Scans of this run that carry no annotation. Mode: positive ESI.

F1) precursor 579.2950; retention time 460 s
267.285	4
301.194	5
372.132	11
393.971	5
435.248	9
441.399	8
463.322	4
465.126	100
493.361	4
494.110	8
494.947	10
497.142	23
498.057	9
519.228	23
520.258	30
521.208	77
522.095	9
523.230	97
524.236	5
535.156	6
544.572	7
561.009	23

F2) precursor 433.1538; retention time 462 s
147.117	2
159.058	2
187.029	2
193.046	1
215.075	11
222.959	9
227.005	2
241.172	1
243.191	1
245.030	10
271.150	9
279.037	31
320.981	29
334.167	2
335.104	56
376.009	1
377.032	100
378.036	4

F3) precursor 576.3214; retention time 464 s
311.120	16
339.283	11
433.163	37
439.217	14
491.017	32
494.290	16
495.237	29
499.140	14
515.197	22
516.305	18
517.100	19
518.379	100
519.279	19
520.317	36
531.934	10
533.009	11
540.131	10
540.953	11
557.473	14
558.275	28
559.414	32
567.656	21

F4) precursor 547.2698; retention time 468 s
371.294	11
435.280	9
449.335	8
462.090	13
463.108	10
465.138	42
479.262	7
486.562	9
487.357	18
488.320	12
489.096	23
490.134	11
491.252	23
502.987	11
521.101	6
524.898	7
527.779	5
529.227	53
530.167	100
532.442	6
538.397	12
539.033	9

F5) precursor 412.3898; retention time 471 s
129.139	8
141.118	68
159.139	43
175.086	7
221.071	27
227.118	26
239.105	100
300.098	12
301.257	25
313.273	21
319.157	14
326.853	8
330.309	18
331.325	19
354.433	10
368.734	12
369.690	14
370.422	32
371.354	15
394.402	31
395.343	39
397.068	7

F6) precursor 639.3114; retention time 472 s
337.024	2
338.027	3
339.029	2
393.087	4
394.090	7
395.093	6
470.124	2
471.125	3
525.186	1
526.184	13
527.187	30
582.247	22
583.250	100
639.312	17

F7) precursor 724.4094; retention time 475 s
207.202	6
227.055	5
403.331	4
496.810	15
534.100	8
581.224	6
599.530	10
621.372	6
625.609	5
637.283	100
638.209	15
639.100	11
646.796	6
659.443	15
666.675	7
693.837	16
694.616	11
695.802	7
702.391	8
706.717	40
707.695	29
715.782	20

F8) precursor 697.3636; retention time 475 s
557.684	1
573.761	2
585.146	2
593.724	2
637.273	34
638.361	13
639.268	1
640.809	1
641.526	1
654.129	1
659.315	100
660.271	36
667.452	6
676.285	1
679.472	1
688.201	4
688.817	6
693.324	1

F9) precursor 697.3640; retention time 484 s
291.744	5
442.435	5
508.579	6
573.358	21
575.014	6
591.531	6
599.572	14
612.189	9
613.537	5
615.260	9
637.335	100
638.318	34
639.248	12
641.283	7
659.308	81
660.404	38
661.466	13
672.206	8
677.119	7
679.669	8
680.667	12
688.872	5

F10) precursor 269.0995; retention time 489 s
108.063	2
125.072	2
135.088	2
140.113	3
141.103	4
149.127	4
155.128	3
182.209	4
183.146	3
187.166	6
195.234	8
198.057	3
199.181	4
205.251	2
210.121	26
213.192	4
215.231	5
223.153	2
227.061	6
237.266	7
251.172	100
252.240	12

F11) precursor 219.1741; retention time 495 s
95.131	19
100.057	7
106.952	5
134.175	3
135.158	36
149.145	42
158.975	18
163.201	64
173.018	11
178.003	12
196.186	2
201.175	45
202.185	10
203.197	100

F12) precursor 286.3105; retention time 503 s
63.034	3
121.033	2
129.059	17
167.144	2
177.132	5
184.150	3
185.120	1
186.956	5
200.187	1
202.102	7
204.110	1
204.991	12
220.176	2
226.245	8
227.258	2
238.213	1
240.193	4
245.208	2
258.189	2
268.297	100
269.273	19
271.004	7

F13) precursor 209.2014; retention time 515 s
59.063	1
69.053	3
99.047	2
124.119	6
127.075	4
135.131	4
139.084	62
148.982	48
150.189	1
153.064	15
160.027	2
167.136	40
168.192	1
173.116	2
190.985	100
192.147	9
193.129	2

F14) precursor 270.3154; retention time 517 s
83.075	4
85.082	100
88.108	3
127.104	10
141.125	12
153.026	3
155.185	10
158.167	3
169.003	8
210.224	10
228.272	5
252.261	14
253.199	7

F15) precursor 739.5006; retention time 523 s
128.953	1
134.118	1
170.056	9
191.144	1
213.125	5
214.128	2
219.174	32
303.166	13
388.225	1
492.208	1
493.214	3
521.333	30
532.281	3
533.281	7
548.273	8
549.276	18
660.391	1
675.634	1
682.344	2
683.350	8
721.486	1
739.490	100

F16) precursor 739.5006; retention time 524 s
203.062	3
219.086	32
220.148	2
303.094	19
493.185	2
521.259	100
522.282	11
532.259	5
533.226	14
548.213	18
549.230	42
550.291	6
653.947	3
655.084	3
657.069	3
680.316	2
681.297	2
682.350	3
683.333	21
684.423	5
721.434	11
722.437	4

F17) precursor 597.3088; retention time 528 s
94.106	6
95.018	6
128.954	26
155.142	6
158.016	6
253.109	7
280.022	7
343.822	8
357.145	17
424.233	7
455.136	100
489.226	7
498.542	7
593.786	7

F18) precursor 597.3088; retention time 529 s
273.726	6
318.188	6
337.288	10
387.192	9
455.153	100
490.322	24
499.399	9
507.360	15
512.095	9
513.002	11
515.115	35
521.102	6
534.723	6
536.430	16
537.089	20
539.014	52
539.814	6
540.533	6
553.010	7
557.104	7
579.374	26
588.566	9

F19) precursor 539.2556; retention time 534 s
131.021	3
133.017	1
141.025	2
144.165	2
145.166	1
159.024	49
175.005	17
231.040	32
253.088	19
287.137	2
389.236	1
454.195	2
455.071	1
457.134	3
479.124	1
481.138	3
483.156	100
484.205	1
521.368	1
522.254	2

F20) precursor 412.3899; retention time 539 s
91.914	10
92.936	8
128.953	41
164.118	9
189.015	18
262.923	9
268.892	17
295.194	94
301.141	100
313.205	29
324.325	33
350.019	11
366.792	10
371.220	28
395.400	35
404.913	9
410.713	10

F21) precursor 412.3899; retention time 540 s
188.995	7
295.143	23
301.224	38
304.350	4
306.327	5
324.341	12
326.947	22
330.098	11
341.349	19
352.149	12
353.170	100
354.253	67
355.161	13
356.266	4
366.388	6
369.117	4
370.029	12
371.203	76
376.397	10
394.321	33
395.252	87
396.333	4

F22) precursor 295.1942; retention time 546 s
109.130	5
113.144	5
139.108	5
155.185	8
165.188	6
180.210	6
193.195	3
196.150	3
221.158	58
223.265	4
225.268	5
231.201	5
235.137	4
236.279	7
237.256	13
238.213	6
239.208	47
241.190	5
253.269	4
259.233	5
277.288	100
278.252	15

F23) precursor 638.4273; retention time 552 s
128.953	2
165.031	13
173.043	1
229.099	1
239.084	1
241.063	5
242.067	2
297.125	6
298.127	5
353.188	55
353.320	2
354.191	67
393.089	2
469.128	2
470.152	2
525.223	7
526.157	3
526.226	19
541.093	1
581.285	12
582.204	7
582.287	100

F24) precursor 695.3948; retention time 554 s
128.953	2
353.188	15
525.217	3
581.279	35
637.341	100
695.393	13

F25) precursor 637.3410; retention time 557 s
165.031	2
239.083	1
241.063	2
297.125	3
353.188	36
393.087	1
525.153	1
525.221	7
581.201	4
581.283	53
637.342	100

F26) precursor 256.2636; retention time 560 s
69.092	3
88.113	100
101.978	5
125.068	6
130.140	4
141.046	15
155.171	4
169.016	15
175.138	2
177.951	2
180.167	5
186.223	7
196.209	3
197.194	9
198.094	10
198.999	3
212.247	4
215.018	2
215.971	2
228.228	10
239.190	16
240.140	2

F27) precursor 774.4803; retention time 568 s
644.331	25
656.753	30
662.549	25
669.874	35
672.038	47
689.296	90
690.253	61
691.901	73
693.104	97
702.217	30
712.097	24
714.350	85
715.124	57
716.547	60
717.389	65
718.747	100
730.068	30
731.039	54
738.357	29
748.265	24
756.621	57
757.547	57

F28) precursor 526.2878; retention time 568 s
128.954	1
167.980	23
185.990	2
444.207	1
465.235	100
483.246	4
526.288	79

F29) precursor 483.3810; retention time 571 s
341.316	1
342.286	3
425.138	1
464.252	1
465.294	14
483.383	100

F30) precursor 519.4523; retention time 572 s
133.169	11
343.219	11
376.419	16
379.867	12
407.383	17
434.364	33
435.008	29
437.122	61
438.093	11
445.190	9
451.058	25
456.144	13
458.006	10
459.193	100
460.228	15
461.193	50
462.099	13
474.995	42
477.152	51
501.377	62
502.302	24
510.941	15

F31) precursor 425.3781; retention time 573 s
109.105	14
127.103	15
177.161	11
187.133	23
191.206	16
201.145	11
203.210	12
215.204	18
217.173	25
229.254	20
231.217	23
257.222	20
259.293	13
283.251	12
285.333	26
301.244	14
315.382	12
339.345	19
343.337	11
355.400	15
383.357	13
407.388	100

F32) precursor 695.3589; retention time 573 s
128.954	15
147.932	4
231.917	5
252.116	4
276.157	4
300.374	4
309.276	7
324.118	4
457.190	5
460.257	100
461.260	75
464.320	4
473.064	4
502.262	11
503.264	8
504.283	31
505.285	10
513.470	4
526.327	4
564.041	3
637.305	34
643.231	4

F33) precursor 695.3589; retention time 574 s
320.784	9
337.154	7
460.245	100
461.189	77
477.321	17
502.308	59
503.307	34
504.300	79
505.325	61
593.181	17
597.441	16
609.917	15
610.830	14
613.213	50
621.249	7
635.016	14
637.156	90
651.182	18
651.817	7
669.781	8
677.366	34
683.186	12

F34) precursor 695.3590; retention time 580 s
295.325	22
357.128	21
401.081	22
403.385	27
438.991	39
460.285	79
597.557	81
605.082	33
609.795	51
611.104	59
613.154	100
619.411	78
621.442	41
624.492	26
635.266	37
636.093	41
637.418	57
650.992	53
655.261	25
659.109	31
677.542	22
678.612	48

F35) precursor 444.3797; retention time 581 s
173.018	84
174.011	15
217.167	9
296.735	9
302.319	12
311.302	13
335.346	18
359.095	39
360.037	18
363.160	23
370.318	9
384.055	22
385.179	29
386.252	72
387.411	34
398.353	14
400.154	10
401.344	19
425.341	9
426.352	100
427.324	33
436.463	11

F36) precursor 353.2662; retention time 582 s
111.127	10
123.104	11
127.046	7
153.081	10
167.150	13
186.231	8
251.125	10
268.071	22
269.011	27
270.901	19
279.107	8
293.114	17
294.247	15
295.228	63
300.312	12
307.361	23
309.269	14
311.218	7
317.350	41
335.286	100
336.282	29
349.140	8

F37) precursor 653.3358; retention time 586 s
117.010	2
147.117	3
181.026	20
189.164	1
245.094	2
267.151	3
281.130	1
311.141	2
329.097	5
352.999	1
353.187	4
367.204	2
369.182	100
383.198	1
385.159	1
391.107	3
409.063	5
447.169	31
485.096	1
541.158	18
597.217	33
621.310	7

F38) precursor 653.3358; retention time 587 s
369.225	100
391.134	1
447.198	26
541.214	2
597.263	32
621.460	3

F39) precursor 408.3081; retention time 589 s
94.026	10
108.041	4
128.954	12
136.075	4
137.081	5
144.930	5
150.089	14
164.105	14
178.120	12
192.136	12
206.152	11
221.175	22
248.162	29
249.165	24
250.178	100
266.173	58
267.176	49
268.178	13
379.321	4
389.897	5
390.299	10
408.307	26

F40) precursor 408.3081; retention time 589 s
220.099	17
221.094	83
222.102	19
248.223	9
249.106	28
250.114	100
251.104	1
266.082	82
267.166	4
268.249	2
294.170	6
295.195	1
334.334	6
348.207	2
362.265	65
364.234	1
390.168	5
406.215	20

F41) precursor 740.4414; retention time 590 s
107.116	4
124.862	4
128.953	5
133.087	5
184.073	27
225.875	4
304.089	7
309.279	27
334.961	4
337.406	4
369.182	56
447.169	24
450.311	4
461.961	4
483.998	6
548.272	36
549.276	100
550.279	41
556.545	5

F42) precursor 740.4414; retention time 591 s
309.244	2
369.170	12
447.133	2
522.442	2
549.341	2
550.353	6
651.701	1
653.308	100
654.660	2
658.201	2
659.184	2
680.504	1
681.558	1
722.584	1
723.514	6

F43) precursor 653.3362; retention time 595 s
125.081	2
128.953	8
147.117	2
181.026	19
184.074	5
309.278	4
310.282	7
337.195	3
353.187	5
354.194	3
369.182	100
388.878	2
391.104	4
409.067	2
447.169	36
495.377	2
541.159	7
546.802	2
588.065	3
597.271	13
621.310	6
653.341	23

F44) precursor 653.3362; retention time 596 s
369.132	100
391.120	2
447.130	27
541.273	3
567.980	2
571.140	3
593.176	2
595.150	2
597.186	28
598.384	2
621.272	3
635.385	4
636.504	5

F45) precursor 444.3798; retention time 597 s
117.049	4
132.051	4
134.114	5
173.083	19
174.097	10
175.123	22
257.312	4
301.119	4
346.360	5
359.139	11
362.076	4
362.961	7
384.121	4
384.875	5
386.352	11
387.214	4
402.897	4
408.365	4
409.320	4
426.402	100
427.331	16
429.159	7

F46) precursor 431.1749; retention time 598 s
128.977	3
146.999	2
159.003	1
160.979	82
178.982	15
215.133	4
224.960	44
242.954	6
255.107	5
271.194	2
279.050	6
281.143	2
300.937	2
311.196	18
312.277	3
318.980	41
320.838	3
335.111	24
357.130	5
367.220	1
375.046	100
413.199	6

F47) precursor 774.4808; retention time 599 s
610.809	21
672.870	28
681.592	23
688.074	21
689.150	85
690.141	100
692.240	81
693.223	72
707.005	30
711.773	28
714.377	34
715.218	81
716.207	66
717.211	55
730.387	100
731.299	23
732.430	25
738.024	23
751.948	61
755.782	30
756.583	21
757.618	60

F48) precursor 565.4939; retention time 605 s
99.114	13
117.010	53
128.954	100
132.125	12
165.873	10
180.830	11
184.073	24
186.906	13
241.251	13
272.733	11
290.085	14
310.282	43
377.091	19
395.173	16
451.239	56
509.190	18
552.649	12
555.625	13

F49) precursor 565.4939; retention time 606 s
327.799	5
411.678	7
425.473	7
431.349	6
451.194	9
480.268	21
481.221	24
483.148	18
483.987	9
499.542	6
503.350	6
505.294	22
506.462	16
507.374	100
508.337	9
509.277	45
510.366	17
520.847	11
547.553	55
548.556	48
549.570	5
557.465	5

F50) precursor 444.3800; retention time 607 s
99.974	7
104.991	5
113.917	6
118.882	5
128.953	37
132.007	18
132.095	7
144.876	6
156.007	8
158.003	5
173.033	100
174.027	9
174.039	15
175.028	31
176.047	6
176.992	9
216.802	5
274.909	9
280.903	6
311.293	15
386.238	11

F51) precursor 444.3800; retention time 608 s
173.031	76
174.103	31
175.007	62
176.909	19
317.995	17
324.403	16
325.393	19
359.089	52
360.161	22
362.279	17
362.930	69
382.103	21
384.315	30
386.273	79
387.033	77
400.174	18
400.950	18
402.176	17
426.424	100
427.429	85
429.155	26
436.403	20

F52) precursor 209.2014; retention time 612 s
88.999	2
99.036	1
110.122	1
121.113	8
127.004	1
131.100	2
135.165	2
139.156	42
149.028	57
151.127	15
163.189	4
167.190	34
173.218	19
181.195	3
191.215	100
192.216	12

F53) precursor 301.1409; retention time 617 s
107.988	17
135.155	20
139.118	20
147.137	16
173.166	15
189.121	25
213.251	25
218.888	33
219.973	19
229.232	51
230.022	23
238.864	15
240.187	100
241.103	61
243.073	37
245.091	24
255.189	62
257.002	14
258.891	25
271.341	15
283.293	88
284.162	32

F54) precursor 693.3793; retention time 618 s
283.145	32
306.815	15
309.322	15
387.213	36
397.335	15
504.269	96
569.043	15
575.820	24
607.956	90
609.238	56
611.147	78
612.190	39
630.414	24
632.150	18
633.133	73
634.795	36
635.933	38
649.356	73
657.234	16
663.796	27
675.444	100
676.527	64

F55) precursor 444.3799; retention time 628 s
282.220	21
312.269	20
341.147	30
359.174	48
360.283	41
363.072	91
370.840	28
385.324	33
386.132	100
387.229	80
388.162	22
399.086	27
400.083	25
401.204	23
402.188	28
403.173	62
421.265	33
422.226	47
425.341	29
426.422	78
427.313	82
428.990	80

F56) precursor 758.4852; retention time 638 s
184.018	54
281.126	35
429.072	19
473.869	13
481.222	15
502.914	32
521.161	14
540.213	13
568.030	17
573.424	14
614.632	20
673.100	100
674.207	28
676.163	31
677.059	32
697.851	14
699.220	37
702.623	27
714.641	16
733.034	28
741.115	43
750.133	14

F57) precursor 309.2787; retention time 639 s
83.117	49
97.113	70
107.057	18
111.098	51
121.145	47
125.079	20
133.153	18
135.060	27
139.158	18
151.173	16
161.174	16
163.121	18
165.116	28
179.153	21
189.221	17
191.233	25
193.076	19
203.219	17
207.187	18
247.241	100
273.232	18
291.272	51

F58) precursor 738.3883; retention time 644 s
229.035	2
302.038	7
361.950	2
505.169	2
520.277	23
548.229	100
549.341	5
636.450	3
652.912	4
653.661	6
654.328	4
656.287	7
657.370	6
678.023	3
678.862	4
680.308	6
681.276	3
694.375	3
695.126	2
702.273	2
720.628	3
721.508	5

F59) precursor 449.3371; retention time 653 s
128.954	9
140.838	7
239.025	6
291.162	7
307.102	5
315.678	6
346.035	5
362.971	8
363.969	20
364.947	27
366.997	20
386.455	5
389.085	11
390.017	7
391.040	29
391.922	15
393.154	8
405.009	6
413.343	14
431.270	100
432.025	17
433.112	5

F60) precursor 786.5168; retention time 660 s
106.952	8
126.067	7
128.954	17
184.074	64
203.180	8
310.291	8
329.244	14
357.657	7
378.865	7
395.797	8
407.372	6
424.249	8
445.058	7
481.218	19
625.156	8
694.266	7
705.464	100
723.896	9
754.045	7

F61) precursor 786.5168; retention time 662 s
480.155	17
481.221	14
501.446	10
601.565	19
629.431	20
660.488	8
669.338	10
682.659	12
693.440	7
701.200	27
702.182	13
704.320	16
705.400	100
726.297	11
727.428	23
728.298	27
729.436	31
744.538	7
745.589	8
766.663	16
768.471	11
769.551	19

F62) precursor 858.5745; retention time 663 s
219.130	14
308.086	31
364.244	31
470.192	18
551.321	10
552.246	25
574.064	22
582.360	7
673.538	18
718.449	8
731.429	8
757.228	8
771.458	12
773.379	78
774.385	15
776.394	100
777.338	16
798.488	13
799.602	19
801.201	8
814.032	13
840.381	45

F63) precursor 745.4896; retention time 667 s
184.089	3
203.113	8
219.118	100
439.121	3
504.204	1
560.448	2
616.331	1
660.320	4
661.305	2
663.393	8
671.538	2
672.401	8
687.354	5
688.400	2
727.632	13
728.459	31

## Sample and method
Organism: Homo sapiens
Instrument: LTQ Orbitrap Velos
Study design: Lipidomics of human cell lines to see how Zika virus infection changes host lipids, especially sphingolipids. Huh7 cells were mock or Zika infected for 24 and 48 h, HEK293T cells expressed ZIKV NS4B versus empty vector, and Huh7 cells were treated with sphingolipid synthesis inhibitors versus vehicle.
Time: 48 h post infection
Method: positive ion mode lipidomics, LC-MS/MS
Material: cultured cells (lipid extract)
Strain: Huh7 cell line
Treatment: Zika virus infection
Dataset: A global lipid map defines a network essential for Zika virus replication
